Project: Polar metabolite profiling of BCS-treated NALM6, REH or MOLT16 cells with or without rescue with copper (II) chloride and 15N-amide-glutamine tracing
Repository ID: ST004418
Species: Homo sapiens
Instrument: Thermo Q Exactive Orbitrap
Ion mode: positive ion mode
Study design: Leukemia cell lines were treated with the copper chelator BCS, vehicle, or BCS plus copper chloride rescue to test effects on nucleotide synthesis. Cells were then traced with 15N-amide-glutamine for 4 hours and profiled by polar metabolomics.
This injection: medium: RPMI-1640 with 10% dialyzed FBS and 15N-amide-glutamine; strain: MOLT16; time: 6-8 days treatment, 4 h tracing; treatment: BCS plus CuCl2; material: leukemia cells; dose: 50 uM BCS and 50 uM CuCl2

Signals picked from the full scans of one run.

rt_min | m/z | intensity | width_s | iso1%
3.49 | 302.105 | 1.1e5 | 10 | -
3.51 | 894.847 | 2.6e5 | 19 | -
3.51 | 185.103 | 2.3e5 | 38 | -
3.51 | 156.113 | 2.2e5 | 16 | -
3.51 | 232.154 | 2.1e5 | 28 | -
3.51 | 475.012 | 1.7e5 | 32 | -
3.51 | 238.130 | 1.6e5 | 16 | -
3.51 | 203.104 | 1.4e5 | 12 | -
3.51 | 120.056 | 1.4e5 | 100 | -
3.51 | 222.135 | 1.4e5 | 13 | -
3.51 | 108.056 | 1.4e5 | 26 | -
3.51 | 171.124 | 1.1e5 | 13 | -
3.54 | 445.108 | 3.4e5 | 54 | -
3.54 | 235.007 | 3.2e5 | 17 | -
3.54 | 118.123 | 3.1e5 | 20 | -
3.54 | 144.066 | 2.4e5 | 42 | -
3.54 | 548.011 | 1.8e5 | 28 | -
3.54 | 599.057 | 1.7e5 | 20 | -
3.54 | 906.894 | 1.6e5 | 20 | 86
3.54 | 532.015 | 1.5e5 | 26 | -
3.54 | 517.015 | 1.3e5 | 17 | -
3.54 | 242.175 | 1.2e5 | 10 | -
3.54 | 269.112 | 1.1e5 | 25 | -
3.54 | 302.243 | 8.8e4 | 10 | -
3.56 | 667.009 | 5.0e5 | 23 | -
3.56 | 269.045 | 4.5e5 | 13 | -
3.56 | 467.909 | 3.7e5 | 25 | -
3.56 | 572.008 | 1.8e5 | 12 | -
3.56 | 150.055 | 1.6e5 | 20 | -
3.56 | 245.114 | 1.3e5 | 15 | -
3.56 | 268.049 | 1.2e5 | 7 | -
3.56 | 270.096 | 8.8e4 | 10 | -
3.58 | 279.058 | 4.8e5 | 19 | -
3.58 | 234.134 | 2.4e5 | 41 | -
3.58 | 164.056 | 2.0e5 | 12 | -
3.58 | 359.107 | 1.7e5 | 29 | -
3.58 | 484.901 | 1.4e5 | 31 | -
3.58 | 284.294 | 1.3e5 | 104 | -
3.58 | 664.456 | 9.3e4 | 9 | -
3.61 | 905.891 | 4.1e5 | 23 | -
3.61 | 124.083 | 2.9e5 | 33 | -
3.61 | 159.077 | 2.4e5 | 64 | -
3.61 | 115.039 | 1.7e5 | 19 | -
3.63 | 100.063 | 4.6e5 | 25 | -
3.63 | 199.027 | 2.5e5 | 17 | -
3.63 | 124.040 | 2.1e5 | 52 | -
3.63 | 459.993 | 1.8e5 | 33 | -
3.63 | 165.066 | 1.5e5 | 57 | -
3.63 | 668.012 | 1.5e5 | 22 | -
3.63 | 276.195 | 1.0e5 | 15 | -
3.66 | 174.076 | 5.5e5 | 16 | -
3.66 | 468.903 | 4.2e5 | 29 | -
3.66 | 114.103 | 1.5e5 | 65 | -
3.66 | 144.085 | 1.1e5 | 9 | -
3.68 | 127.087 | 9.1e5 | 26 | -
3.68 | 186.076 | 6.1e5 | 17 | -
3.68 | 316.040 | 5.6e5 | 48 | -
3.68 | 199.984 | 2.1e5 | 29 | -
3.68 | 234.097 | 1.9e5 | 36 | -
3.68 | 135.055 | 1.6e5 | 38 | -
3.68 | 187.098 | 1.3e5 | 50 | -
3.68 | 259.129 | 1.2e5 | 19 | -
3.68 | 222.135 | 1.2e5 | 10 | -
3.68 | 269.076 | 1.1e5 | 22 | -
3.70 | 846.899 | 6.6e5 | 20 | 38
3.70 | 270.315 | 2.3e5 | 58 | -
3.70 | 262.091 | 2.3e5 | 31 | -
3.70 | 523.956 | 2.1e5 | 31 | -
3.70 | 446.019 | 1.8e5 | 10 | -
3.70 | 241.071 | 1.6e5 | 35 | -
3.70 | 730.535 | 1.3e5 | 20 | -
3.70 | 219.057 | 1.2e5 | 71 | -
3.70 | 229.119 | 1.2e5 | 75 | -
3.70 | 216.087 | 9.4e4 | 23 | -
3.73 | 243.097 | 5.7e5 | 36 | -
3.73 | 203.104 | 1.1e5 | 14 | -
3.73 | 745.591 | 1.1e5 | 6 | -
3.73 | 253.081 | 9.6e4 | 28 | -
3.75 | 259.080 | 2.8e5 | 59 | -
3.75 | 341.097 | 1.9e5 | 61 | -
3.75 | 163.112 | 1.3e5 | 39 | -
3.75 | 196.080 | 1.3e5 | 39 | -
3.75 | 772.578 | 1.1e5 | 17 | -
3.75 | 125.107 | 1.0e5 | 15 | -
3.78 | 411.943 | 2.9e5 | 55 | -
3.78 | 369.002 | 2.0e5 | 25 | -
3.80 | 446.003 | 3.8e5 | 29 | -
3.80 | 102.066 | 8.8e4 | 7 | -
3.83 | 151.087 | 3.1e5 | 58 | -
3.83 | 254.095 | 1.4e5 | 29 | -
3.83 | 72.044 | 1.3e5 | 19 | -
3.83 | 313.142 | 1.1e5 | 19 | -
3.83 | 111.067 | 1.0e5 | 19 | -
3.83 | 199.119 | 1.0e5 | 13 | -
3.85 | 335.105 | 6.4e5 | 44 | 21
3.85 | 230.066 | 5.0e5 | 23 | -
3.85 | 513.020 | 2.2e5 | 33 | -
3.85 | 412.935 | 2.2e5 | 52 | -
3.85 | 84.509 | 1.6e5 | 12 | -
3.85 | 399.102 | 1.3e5 | 22 | -
3.85 | 718.535 | 1.2e5 | 23 | -
3.85 | 290.240 | 1.1e5 | 14 | -
3.85 | 790.553 | 1.1e5 | 10 | -
3.85 | 116.071 | 1.0e5 | 46 | -
3.85 | 107.060 | 1.0e5 | 32 | -
3.87 | 449.968 | 4.7e5 | 59 | -
3.87 | 84.620 | 1.1e5 | 10 | -
3.87 | 793.588 | 1.1e5 | 14 | -
3.90 | 342.026 | 5.5e5 | 17 | -
3.90 | 359.053 | 3.8e5 | 16 | -
3.90 | 324.016 | 3.7e5 | 17 | -
3.90 | 252.107 | 3.5e5 | 22 | -
3.90 | 255.097 | 2.0e5 | 33 | -
3.90 | 428.950 | 1.9e5 | 65 | -
3.90 | 111.493 | 1.6e5 | 62 | -
3.90 | 309.226 | 1.2e5 | 54 | -
3.90 | 345.117 | 1.0e5 | 14 | -
3.92 | 171.077 | 6.2e5 | 41 | -
3.92 | 487.005 | 2.1e5 | 35 | -
3.92 | 216.106 | 1.6e5 | 29 | -
3.92 | 258.073 | 1.5e5 | 52 | -
3.92 | 258.108 | 1.1e5 | 14 | -
3.95 | 104.071 | 4.8e5 | 38 | -
3.95 | 150.113 | 1.8e5 | 22 | -
3.95 | 844.942 | 1.2e5 | 39 | -
3.97 | 187.072 | 1.5e5 | 9 | -
3.97 | 108.056 | 8.1e4 | 13 | -
3.97 | 136.051 | 7.8e4 | 10 | -
3.97 | 178.159 | 6.8e4 | 10 | -
3.99 | 257.090 | 1.2e5 | 10 | -
4.02 | 184.073 | 1.7e5 | 36 | -
4.02 | 270.090 | 1.6e5 | 48 | -
4.02 | 181.991 | 1.1e5 | 20 | -
4.02 | 206.083 | 1.0e5 | 23 | -
4.02 | 205.109 | 9.9e4 | 10 | -
4.04 | 139.050 | 3.5e5 | 48 | -
4.04 | 239.061 | 1.5e5 | 12 | -
4.04 | 76.039 | 1.2e5 | 48 | -
4.04 | 100.087 | 1.2e5 | 29 | -
4.04 | 114.103 | 1.1e5 | 23 | -
4.04 | 211.072 | 9.5e4 | 16 | -
4.04 | 144.113 | 9.4e4 | 12 | -
4.04 | 171.124 | 9.2e4 | 13 | -
4.07 | 157.097 | 3.1e5 | 38 | -
4.07 | 155.045 | 3.0e5 | 38 | -
4.07 | 449.980 | 2.0e5 | 32 | -
4.07 | 179.082 | 1.4e5 | 90 | -
4.07 | 236.114 | 1.1e5 | 14 | -
4.07 | 241.064 | 9.2e4 | 9 | -
4.07 | 339.025 | 8.9e4 | 12 | -
4.07 | 246.169 | 8.7e4 | 14 | -
4.07 | 118.065 | 8.2e4 | 12 | -
4.09 | 136.087 | 8.0e5 | 13 | -
4.09 | 173.056 | 1.2e5 | 22 | -
4.09 | 260.076 | 1.1e5 | 49 | -
4.09 | 270.096 | 9.8e4 | 17 | -
4.12 | 162.076 | 7.4e5 | 39 | -
4.12 | 483.043 | 3.1e5 | 20 | -
4.12 | 329.004 | 9.2e4 | 25 | -
4.16 | 130.050 | 5.5e5 | 25 | -
4.16 | 445.935 | 2.0e5 | 17 | -
4.16 | 137.059 | 1.8e5 | 19 | -
4.16 | 257.090 | 1.2e5 | 13 | -
4.16 | 123.100 | 7.9e4 | 9 | -
4.19 | 219.135 | 1.3e5 | 22 | -
4.19 | 164.101 | 1.2e5 | 12 | -
4.19 | 127.106 | 1.2e5 | 16 | -
4.19 | 312.114 | 1.1e5 | 26 | -
4.19 | 154.117 | 1.0e5 | 23 | -
4.19 | 225.069 | 1.0e5 | 17 | -
4.19 | 150.074 | 8.6e4 | 9 | -
4.21 | 251.185 | 9.6e4 | 20 | -
4.24 | 491.983 | 3.9e5 | 186 | -
4.24 | 843.940 | 3.0e5 | 35 | -
4.24 | 303.070 | 1.9e5 | 23 | -
4.24 | 90.108 | 1.8e5 | 26 | -
4.24 | 163.133 | 1.0e5 | 32 | -
4.24 | 228.232 | 9.9e4 | 36 | -
4.24 | 242.175 | 7.2e4 | 25 | -
4.26 | 139.062 | 1.4e5 | 9 | -
4.26 | 221.103 | 1.2e5 | 25 | -
4.26 | 358.367 | 9.1e4 | 30 | -
4.28 | 227.049 | 2.1e5 | 25 | -
4.28 | 211.054 | 1.8e5 | 70 | -
4.28 | 327.007 | 1.2e5 | 28 | -
4.28 | 242.031 | 1.0e5 | 14 | -
4.28 | 452.022 | 7.9e4 | 10 | -
4.28 | 258.060 | 6.7e4 | 17 | -
4.31 | 124.092 | 2.6e5 | 29 | -
4.31 | 414.028 | 1.8e5 | 17 | -
4.33 | 187.072 | 1.1e5 | 23 | -
4.33 | 281.098 | 1.0e5 | 20 | -
4.33 | 246.098 | 1.0e5 | 9 | -
4.36 | 218.139 | 3.9e5 | 25 | -
4.38 | 125.071 | 8.6e5 | 49 | -
4.38 | 217.082 | 1.9e5 | 23 | -
4.38 | 199.072 | 1.3e5 | 23 | -
4.38 | 199.145 | 1.2e5 | 90 | -
4.38 | 704.574 | 1.1e5 | 12 | -
4.41 | 136.087 | 8.0e5 | 36 | -
